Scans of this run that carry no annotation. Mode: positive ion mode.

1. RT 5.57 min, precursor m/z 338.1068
Large: 338.1056 / 320.2654 / 291.1602 / 282.1349 / 279.2123 / 277.2491 / 267.2278 / 267.0650 / 221.1150 / 209.1475 / 193.1961 / 190.1221 / 181.0854 / 151.1274

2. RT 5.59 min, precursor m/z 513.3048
Small: 511.3460 / 511.2785 / 510.7820 / 476.7354 / 468.2674 / 437.2629 / 352.2723 / 302.1674 / 292.1402 / 203.1788 / 195.0663
Large: 513.3011 / 467.2652 / 305.1692

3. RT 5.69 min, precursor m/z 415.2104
Small: 393.2426 / 379.3326 / 282.1210 / 281.0964 / 231.0887 / 228.0983 / 227.1649 / 114.0645 / 95.0506
Large: 281.1375 / 134.0678 / 133.0653 / 131.0704 / 113.0634

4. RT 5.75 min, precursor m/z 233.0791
Large: 217.1481 / 190.0818 / 187.1199 / 179.0686 / 169.0385

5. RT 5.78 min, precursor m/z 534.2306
Small: 534.2380 / 477.3144 / 385.2679 / 352.1494 / 347.2124 / 267.1486 / 267.1109 / 225.1521 / 189.1159 / 183.1092 / 109.0652
Large: 307.1179 / 193.0830 / 149.0589

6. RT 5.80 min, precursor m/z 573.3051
Small: 435.7034 / 385.1822 / 332.2002 / 315.2924 / 305.1106 / 245.1411 / 243.1681 / 209.1552 / 155.0134 / 126.0986
Large: 555.3015 / 314.2756 / 313.2726 / 227.1254

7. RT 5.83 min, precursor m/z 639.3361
Small: 621.4110 / 452.2648 / 451.2464 / 446.2456 / 443.3015 / 427.2381 / 423.1988 / 334.1120 / 321.2359 / 191.1039 / 147.0740 / 115.1073
Large: 639.3332 / 637.3522

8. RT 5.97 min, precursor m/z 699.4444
Small: 697.4116 / 696.4277 / 683.4356 / 681.4468 / 654.4457 / 583.3032 / 511.3372 / 392.2185 / 346.6742 / 319.1910 / 237.1628 / 231.1276 / 177.1336
Large: 699.4459

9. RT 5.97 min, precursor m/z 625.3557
Large: 625.3607 / 623.4325 / 623.3791 / 437.2850 / 435.3235 / 415.2511 / 388.1942 / 301.1963 / 253.1409 / 223.1816 / 210.1243 / 209.1020 / 171.1004 / 95.0880

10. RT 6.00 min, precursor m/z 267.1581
Small: 251.1956 / 205.1938 / 173.1380 / 172.1227 / 155.1420
Large: 267.1570 / 260.1399 / 256.1659 / 176.1196 / 169.1235 / 165.1381 / 125.0653 / 95.0839 / 83.0474

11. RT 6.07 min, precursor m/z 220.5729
Small: 164.1056 / 106.0415
Large: 215.0239 / 209.0599 / 198.0173 / 197.0109 / 179.0025 / 162.0998 / 161.0990 / 160.9847 / 151.1127 / 148.0003 / 107.0405 / 105.0336

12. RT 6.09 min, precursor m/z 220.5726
Small: 217.0183 / 211.0226 / 202.7818 / 200.0093 / 148.9978 / 146.0662 / 133.1010
Large: 218.0703 / 215.0219 / 209.0600 / 197.0118 / 161.0946 / 160.9939 / 105.0330

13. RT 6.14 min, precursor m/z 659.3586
Small: 659.3584 / 542.3148 / 469.3414 / 447.2949 / 435.3242 / 367.1426 / 366.1379 / 318.6641 / 293.2206 / 267.0882 / 189.1178 / 161.0928 / 99.0430
Large: 365.1367

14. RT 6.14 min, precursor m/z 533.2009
Small: 503.1337 / 277.1534 / 239.0738 / 183.0688 / 105.0356
Large: 400.1216 / 363.1956 / 363.1273 / 362.1280 / 341.0200 / 319.0446 / 291.1985 / 207.0609 / 160.9956

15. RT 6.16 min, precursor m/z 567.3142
Small: 565.3744 / 565.3368 / 451.2154 / 440.0290 / 423.1963 / 331.2065 / 269.0970 / 230.1158 / 213.1109 / 197.0787 / 195.1084 / 131.0915
Large: 567.3123 / 365.1292

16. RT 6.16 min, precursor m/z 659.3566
Small: 648.3235 / 641.4192 / 641.3762 / 640.4274 / 511.1655 / 467.3157 / 453.2609 / 433.3189 / 415.2846 / 366.1425 / 317.2063 / 209.1351 / 106.0684
Large: 365.1396

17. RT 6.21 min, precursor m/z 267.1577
Small: 249.2109 / 249.1795 / 231.1427 / 213.0990 / 209.1147 / 153.1294 / 123.1108
Large: 267.1545 / 225.9206 / 209.1982

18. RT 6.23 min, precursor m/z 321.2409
Small: 313.0997 / 311.6601 / 287.0634 / 285.1468 / 279.1324 / 277.2126 / 217.1471 / 205.1136 / 175.1481 / 133.1031 / 125.0650 / 123.0797 / 117.0919
Large: 321.2401

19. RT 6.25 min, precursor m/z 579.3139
Small: 577.3925 / 561.2304 / 548.7045 / 527.2958 / 473.2411 / 435.2006 / 351.3120 / 283.1828 / 267.1646 / 220.1772 / 207.1750 / 95.0390
Large: 579.3151 / 577.3336

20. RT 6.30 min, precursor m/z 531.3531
Large: 529.3181 / 513.3370 / 388.2390 / 387.2385 / 371.2427 / 369.2283 / 343.2463 / 291.1945 / 228.1287 / 227.1273 / 189.1108 / 171.1016 / 125.0958 / 97.0981

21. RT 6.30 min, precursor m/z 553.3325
Small: 551.3778 / 409.2212 / 393.2255 / 383.2607 / 366.2031 / 365.2355 / 343.2445 / 316.1621 / 227.1290 / 226.1149 / 215.1239
Large: 553.3334 / 551.3348 / 291.1955

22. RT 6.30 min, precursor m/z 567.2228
Small: 499.2934 / 494.2378 / 379.1431 / 371.2432 / 349.1356 / 347.1163 / 335.2590 / 245.1323 / 221.0764 / 175.1454 / 141.0837 / 137.0562 / 127.0752
Large: 567.2185

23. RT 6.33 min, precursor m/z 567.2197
Small: 565.3223 / 562.3579 / 445.1838 / 319.2072 / 297.2368 / 227.1639 / 227.0589 / 171.0995 / 134.0927 / 111.0790 / 111.0475 / 97.0629
Large: 567.2156 / 347.1075

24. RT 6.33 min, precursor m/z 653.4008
Small: 651.3104 / 650.4207 / 639.4142 / 467.3240 / 433.3051 / 428.7628 / 305.1234 / 283.0283 / 255.1747 / 173.1287 / 165.1094 / 150.1348 / 124.9881
Large: 184.0737

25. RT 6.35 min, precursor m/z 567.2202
Small: 565.3306 / 551.3392 / 363.2218 / 280.0650 / 275.1708 / 217.1619 / 185.1547 / 153.0923 / 121.0972 / 111.1191
Large: 567.2186 / 565.3829 / 347.1069 / 167.1092

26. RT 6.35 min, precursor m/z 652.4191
Small: 649.4439 / 619.3937 / 503.1951 / 493.2913 / 446.3168 / 360.1238 / 347.2148 / 337.0922 / 305.1832 / 259.1736 / 185.0749 / 177.1278
Large: 652.4207 / 184.0736

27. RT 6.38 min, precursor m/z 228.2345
Large: 212.1378 / 209.1487 / 191.1341 / 149.0610 / 127.1045 / 114.0882 / 102.0945

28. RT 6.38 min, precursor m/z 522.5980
Small: 520.4412 / 519.3344 / 495.2794 / 391.2597 / 301.2129 / 298.3372 / 285.0999 / 271.1488 / 270.3175 / 246.1488 / 185.0762 / 165.1099 / 111.0457
Large: 522.5978

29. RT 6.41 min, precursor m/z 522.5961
Small: 507.4917 / 498.9813 / 442.1814 / 384.6533 / 363.2210 / 301.9868 / 296.2008 / 293.1515 / 270.3221 / 245.1367 / 227.1275 / 207.1003 / 126.0534
Large: 522.5928

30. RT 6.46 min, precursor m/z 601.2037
Small: 599.3475 / 499.2932 / 479.1600 / 439.3178 / 438.5376 / 427.3087 / 381.0961 / 312.2015 / 273.1096 / 236.0223 / 233.0782 / 216.0098 / 125.0805
Large: 601.2029

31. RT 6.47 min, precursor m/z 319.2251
Small: 316.2399 / 301.2676 / 298.9183 / 293.2438 / 287.6878 / 272.2283 / 266.2615 / 233.0701 / 227.0381 / 206.0900
Large: 319.2223 / 261.0747 / 147.1204 / 117.1005

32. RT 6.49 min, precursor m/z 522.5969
Small: 520.3239 / 498.4918 / 370.2110 / 337.2740 / 270.3104 / 227.1280 / 221.1530 / 219.1703 / 217.0468 / 201.1537 / 187.0859 / 173.0704 / 123.0397
Large: 522.5950

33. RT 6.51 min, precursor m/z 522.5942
Small: 387.0948 / 326.2014 / 313.1911 / 282.1181 / 256.0474 / 245.1382 / 227.1292 / 184.0765 / 171.1153 / 121.0664 / 95.0371 / 85.0959
Large: 522.5958 / 270.3198

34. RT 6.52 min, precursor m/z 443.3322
Large: 443.3349 / 425.3250 / 253.0575 / 252.1365 / 229.1676 / 222.0725 / 217.1265 / 211.1417 / 205.1212 / 173.1088 / 143.0753 / 125.0821 / 99.1181 / 97.0669

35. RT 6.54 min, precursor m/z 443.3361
Small: 389.3325 / 386.1483 / 310.8527 / 266.2559 / 214.1063 / 143.0697 / 107.0717
Large: 443.3298 / 441.3212 / 425.3272 / 313.1462 / 246.1523 / 125.0609 / 95.0898

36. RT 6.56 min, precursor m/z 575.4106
Small: 573.4086 / 572.3967 / 369.2281 / 365.1297 / 251.1701 / 239.1475 / 227.1075 / 223.1127 / 223.0918 / 193.1215 / 184.0833 / 141.0910 / 95.0838
Large: 575.4109

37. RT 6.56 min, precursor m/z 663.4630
Small: 661.4002 / 643.4227 / 609.4354 / 510.3637 / 401.3132 / 399.2454 / 367.2839 / 285.1840 / 184.0765 / 173.0147 / 171.0990 / 157.1104 / 153.9437
Large: 663.4656

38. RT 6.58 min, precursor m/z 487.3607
Small: 484.3531 / 453.3299 / 381.2284 / 353.1586 / 331.2239 / 299.2561 / 183.1790 / 177.1142 / 176.1484 / 173.1167 / 142.0885 / 109.1004 / 89.0595
Large: 487.3594

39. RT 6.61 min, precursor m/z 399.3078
Small: 397.2457 / 381.3003 / 375.1826 / 335.2188 / 327.2128 / 318.1908 / 271.0533 / 259.0355 / 257.1830 / 153.0232 / 129.0923 / 123.1150 / 98.0583
Large: 399.3105

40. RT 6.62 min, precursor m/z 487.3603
Small: 485.3593 / 484.8174 / 467.3417 / 416.3109 / 405.2839 / 293.2233 / 221.1341 / 190.1686 / 177.1143 / 173.0668 / 169.1593 / 159.1132 / 107.0899
Large: 487.3598

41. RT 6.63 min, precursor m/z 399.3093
Small: 393.7447 / 374.1996 / 364.2012 / 337.2345 / 300.1798 / 281.1488 / 236.1385 / 215.0567 / 184.0748 / 183.1142 / 133.0892 / 99.0844 / 95.0856
Large: 399.3084

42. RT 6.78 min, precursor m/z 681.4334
Small: 679.4477 / 679.3934 / 679.3037 / 678.4167 / 479.2266 / 382.2330 / 367.1497 / 309.2095 / 305.1863 / 256.0990 / 236.1912 / 184.0754 / 179.1481
Large: 681.4318

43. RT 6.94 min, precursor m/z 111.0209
Large: 109.0204 / 100.0143 / 98.9636 / 91.0077 / 88.0251 / 74.9381

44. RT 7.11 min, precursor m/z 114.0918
Small: 85.7678
Large: 114.0923

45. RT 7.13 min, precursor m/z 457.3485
Small: 395.0823 / 363.2259 / 346.1917 / 285.1102 / 253.2164 / 253.1594 / 245.1346 / 239.1815 / 230.2184 / 205.0854 / 99.0807 / 99.0430
Large: 457.3528 / 455.3474

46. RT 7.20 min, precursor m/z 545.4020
Small: 543.3496 / 489.3500 / 487.3037 / 459.2800 / 423.3301 / 405.3170 / 362.2172 / 352.2130 / 311.2354 / 289.0344 / 198.1493 / 121.0689 / 117.0684
Large: 545.4024

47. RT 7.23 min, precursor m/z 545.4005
Small: 479.1561 / 473.2805 / 465.3510 / 387.7262 / 384.2480 / 362.2296 / 349.1768 / 301.2161 / 286.2408 / 263.1417 / 227.1284 / 207.1007 / 181.0882
Large: 545.4019

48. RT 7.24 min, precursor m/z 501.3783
Small: 499.3869 / 467.3766 / 467.3207 / 355.2966 / 337.1471 / 272.2286 / 270.0349 / 245.2621 / 231.1073 / 209.1232 / 207.0962 / 167.0835 / 99.0726
Large: 501.3739

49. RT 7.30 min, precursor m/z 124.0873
Small: 95.0839
Large: 124.0869

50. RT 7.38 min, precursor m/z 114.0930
Small: 96.9417
Large: 114.0938

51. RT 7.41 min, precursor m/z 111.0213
Large: 100.9547 / 92.9463 / 74.9641

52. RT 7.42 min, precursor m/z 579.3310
Small: 577.4100 / 180.9892
Large: 579.3332 / 577.3798 / 506.2670 / 505.2426 / 449.1902 / 319.0584 / 293.1043 / 281.0044 / 262.9942 / 234.9950 / 216.9836 / 198.9995

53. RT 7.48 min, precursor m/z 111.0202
Small: 100.9947
Large: 109.1462 / 109.0838 / 108.9071 / 98.9636 / 97.0103 / 94.0632

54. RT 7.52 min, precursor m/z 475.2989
Small: 473.3322 / 314.2706 / 271.1911 / 235.2032 / 201.1457 / 147.1148
Large: 475.2937 / 420.2291 / 419.2350 / 364.1734 / 363.1756 / 308.1123 / 307.1118 / 251.0476

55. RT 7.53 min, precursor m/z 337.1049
Small: 319.2793 / 319.1476 / 292.0452 / 273.8775 / 195.1610 / 181.1659 / 107.0901 / 106.0745
Large: 337.1036 / 254.2029

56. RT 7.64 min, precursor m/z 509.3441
Small: 507.3337 / 507.1788 / 494.4099 / 492.4424 / 412.3469 / 352.1901 / 281.1825 / 211.1353 / 196.0522 / 177.1145 / 107.0715 / 95.0236
Large: 509.3463 / 493.4086

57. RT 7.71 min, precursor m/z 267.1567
Large: 251.2023 / 250.0232 / 249.1517 / 248.9945 / 248.1154 / 186.0098 / 181.0163 / 168.9761 / 165.1640 / 101.1191 / 95.0200

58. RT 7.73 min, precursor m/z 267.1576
Small: 213.0558 / 183.1014 / 177.0910 / 101.0590
Large: 267.1604 / 151.9368

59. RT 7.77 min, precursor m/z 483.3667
Small: 481.3585 / 481.2892 / 345.2553 / 281.1532 / 272.8836 / 239.2397 / 228.1295 / 227.1316 / 213.1692 / 188.1070 / 181.0859 / 125.0999 / 123.0757
Large: 483.3682

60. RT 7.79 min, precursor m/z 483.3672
Small: 481.5439 / 481.2962 / 469.3466 / 426.3632 / 308.0497 / 251.2428 / 228.1260 / 227.1288 / 202.1555 / 189.1126 / 165.1431 / 143.1089 / 125.0957
Large: 483.3686

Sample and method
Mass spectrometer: maXis
Study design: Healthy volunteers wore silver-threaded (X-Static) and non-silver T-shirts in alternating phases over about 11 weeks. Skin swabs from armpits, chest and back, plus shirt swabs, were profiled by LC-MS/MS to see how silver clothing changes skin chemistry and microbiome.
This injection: run type: blank; method: reverse phase C18, positive ESI, Maxis Impact II
Dataset: Lululemon clothes study
